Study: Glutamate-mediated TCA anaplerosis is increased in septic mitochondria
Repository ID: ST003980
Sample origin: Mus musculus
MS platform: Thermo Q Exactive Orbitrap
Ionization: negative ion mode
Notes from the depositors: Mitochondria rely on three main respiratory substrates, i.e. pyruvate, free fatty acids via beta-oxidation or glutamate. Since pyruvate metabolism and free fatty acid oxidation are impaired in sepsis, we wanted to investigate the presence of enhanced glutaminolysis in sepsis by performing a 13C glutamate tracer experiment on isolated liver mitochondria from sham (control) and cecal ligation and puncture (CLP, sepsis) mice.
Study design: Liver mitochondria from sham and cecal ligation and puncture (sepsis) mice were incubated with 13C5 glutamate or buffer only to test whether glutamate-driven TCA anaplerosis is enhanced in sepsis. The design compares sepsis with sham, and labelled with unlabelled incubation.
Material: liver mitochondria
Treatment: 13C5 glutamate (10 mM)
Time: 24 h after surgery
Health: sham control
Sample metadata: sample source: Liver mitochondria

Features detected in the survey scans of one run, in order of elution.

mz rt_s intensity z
297.219 1481 3.9e5 1
353.282 1482 9.9e5 1
241.156 1482 4.0e5 1
300.255 1483 2.4e6 1
223.096 1484 6.9e5 1
142.124 1484 1.3e6 1
223.146 1484 4.5e5 1
155.119 1484 2.6e5 -
274.203 1485 1.2e6 1
244.156 1485 4.3e5 -
169.124 1485 3.6e5 1
428.314 1485 2.1e5 1
141.092 1486 1.5e6 1
298.203 1488 4.8e5 1
227.177 1489 8.1e5 -
228.161 1490 9.1e5 1
185.130 1490 5.2e5 1
73.030 1490 9.7e5 -
173.119 1492 2.2e5 -
229.156 1493 2.1e5 -
171.122 1493 1.2e6 -
430.145 1493 2.3e5 -
490.241 1493 2.2e5 -
390.152 1494 3.9e6 -
408.238 1494 1.1e6 1
294.133 1494 8.1e5 -
264.161 1494 2.3e5 -
352.175 1494 8.0e5 1
155.033 1494 7.7e5 -
566.455 1494 5.1e5 1
573.278 1494 3.1e5 -
110.976 1495 3.4e6 -
240.161 1495 1.9e6 -
182.155 1495 1.4e6 1
249.033 1495 9.5e5 1
311.123 1495 7.5e5 1
126.129 1495 6.8e5 -
266.177 1495 6.5e5 -
322.164 1495 5.6e5 1
284.104 1495 5.2e5 1
262.122 1495 3.0e5 -
386.256 1495 2.8e5 -
493.330 1495 2.6e5 1
973.540 1495 1.2e6 -
227.143 1495 6.2e5 -
376.136 1495 2.6e5 -
724.412 1496 4.3e6 1
557.283 1496 1.9e6 1
391.155 1496 7.6e5 -
806.413 1496 2.3e5 -
657.371 1496 2.2e5 -
436.221 1497 1.0e6 1
124.040 1497 5.4e5 -
226.152 1497 5.1e5 -
346.095 1497 3.8e5 1
489.296 1497 2.2e5 -
974.543 1497 7.0e5 -
639.286 1497 2.2e5 -
74.033 1498 7.1e5 -
274.104 1498 3.3e5 -
210.144 1499 1.0e6 -
155.033 1499 6.0e5 -
472.156 1499 5.4e5 -
226.055 1499 4.1e5 -
226.151 1499 3.9e5 -
293.157 1499 2.6e5 -
240.161 1500 4.5e6 1
437.303 1500 1.5e6 1
211.148 1500 1.2e6 1
269.089 1500 1.2e6 1
211.040 1500 2.7e5 -
166.087 1500 2.7e5 -
152.072 1500 5.6e5 1
209.265 1500 2.7e5 -
211.042 1500 2.2e5 -
124.041 1501 1.2e6 1
96.960 1501 1.0e6 -
209.068 1501 1.0e6 1
282.172 1501 8.2e5 1
246.127 1501 3.9e5 -
258.172 1501 3.7e5 -
292.154 1501 1.6e6 -
199.134 1501 1.5e6 1
211.148 1501 1.3e6 1
200.130 1501 7.3e5 1
154.088 1501 5.9e5 -
244.156 1502 6.3e5 -
124.041 1502 9.2e5 1
366.263 1504 3.4e5 -
210.158 1504 6.4e5 1
210.146 1505 1.2e6 -
214.182 1506 2.1e6 -
110.976 1509 3.0e6 -
185.119 1510 2.1e5 -
87.045 1511 4.9e6 -
347.235 1512 1.2e6 1
143.021 1513 2.1e5 -
312.182 1513 5.9e5 1
87.045 1515 4.3e6 -
210.146 1515 4.8e5 -
142.124 1516 1.1e6 1
353.282 1516 1.0e6 1
241.106 1517 2.4e6 -
200.166 1517 8.5e5 1
387.027 1517 7.0e5 -
110.976 1518 3.2e6 -
375.279 1519 2.2e5 1
242.110 1520 3.1e5 -
227.091 1520 3.2e5 -
264.159 1521 3.0e5 1
227.130 1522 4.3e5 -
324.180 1522 4.3e5 1
73.030 1522 9.7e5 -
210.146 1523 3.6e5 -
96.960 1523 1.0e6 -
343.261 1523 6.3e5 1
237.162 1523 2.8e5 -
229.145 1524 3.0e6 1
296.188 1524 4.3e5 1
311.148 1524 2.2e5 -
325.175 1525 2.3e5 -
311.198 1526 4.4e6 1
243.172 1526 2.7e6 1
138.093 1526 3.2e5 -
334.020 1526 3.2e5 -
254.177 1526 2.0e5 -
150.002 1527 1.1e6 -
268.193 1527 6.7e5 -
165.979 1527 1.1e6 1
252.017 1527 5.7e5 1
280.160 1527 4.1e5 -
373.272 1527 3.6e5 1
380.206 1528 2.1e5 -
298.203 1529 3.0e6 1
323.110 1529 4.3e5 -
140.108 1529 5.8e5 1
293.138 1531 3.1e5 1
236.097 1531 3.1e6 1
173.119 1531 9.6e5 1
215.129 1531 3.2e5 -
231.161 1532 1.3e6 1
213.150 1532 2.8e5 -
210.146 1532 2.6e5 -
117.056 1532 2.0e5 -
280.193 1533 6.1e5 1
233.117 1533 5.9e5 1
309.180 1533 3.0e5 1
310.164 1535 3.9e5 1
87.045 1536 4.8e6 -
347.235 1536 1.9e6 1
158.119 1536 1.2e6 1
184.171 1536 2.1e5 -
239.141 1536 6.3e5 1
227.177 1537 3.1e6 1
258.172 1537 2.5e5 -
340.250 1538 3.1e6 1
209.095 1538 3.0e5 -
253.145 1540 5.2e5 1
209.155 1540 2.6e5 -
256.156 1540 4.6e5 1
415.319 1541 2.9e5 1
283.240 1541 7.2e5 1
330.229 1541 3.7e5 1
141.092 1542 3.7e6 1
214.182 1543 2.6e6 -
223.096 1543 1.3e6 1
305.099 1543 2.7e5 -
268.229 1544 2.6e5 -
165.129 1544 2.6e5 -
367.298 1544 9.3e5 1
183.139 1544 6.0e5 1
239.177 1545 2.0e6 1
287.144 1546 7.2e5 -
166.088 1546 3.3e5 -
193.087 1546 2.0e5 -
455.314 1546 2.1e5 1
254.177 1546 2.0e5 -
215.185 1547 3.8e5 -
224.130 1547 2.2e5 -
310.164 1548 4.7e5 1
299.271 1548 4.3e5 1
284.188 1548 5.8e5 1
228.161 1549 4.0e6 1
185.119 1549 4.1e5 -
131.072 1549 2.4e5 -
212.166 1550 4.6e5 1
380.206 1551 4.8e5 1
252.161 1552 2.7e5 -
277.145 1553 4.3e5 1
307.115 1553 2.3e5 -
225.111 1554 1.0e6 1
143.108 1554 4.3e6 1
193.091 1554 9.0e5 1
304.066 1554 4.3e5 1
312.183 1554 3.1e5 1
278.141 1554 2.0e5 -
252.198 1555 2.6e5 -
281.224 1556 4.6e5 1
293.188 1556 9.1e5 1
172.098 1556 5.5e5 -
